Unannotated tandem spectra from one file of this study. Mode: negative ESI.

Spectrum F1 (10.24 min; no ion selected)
582.4000 (100)

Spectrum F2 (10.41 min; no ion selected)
621.2000 (20), 821.0000 (100)

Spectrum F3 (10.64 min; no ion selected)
501.8000 (100)

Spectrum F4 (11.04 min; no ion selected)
831.8000 (100)

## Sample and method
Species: Homo sapiens
MS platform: ABI Sciex 4000 QTrap
Sample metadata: time: 24 hours; method: direct infusion, QTrap 4000, MPIS; material: cultured cells; setting: in vitro culture; strain: MM.1S; treatment: vehicle (DMSO); dose: 50 uM
Data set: MM.1S Myeloma tumor cells and tumors made by subcutaneously injecting 1M Luc+/GFP+ MM.1S cells treated with 50 μM BMS309403 and Vehicle (PBS with a matched concentration of 5% DMSO)
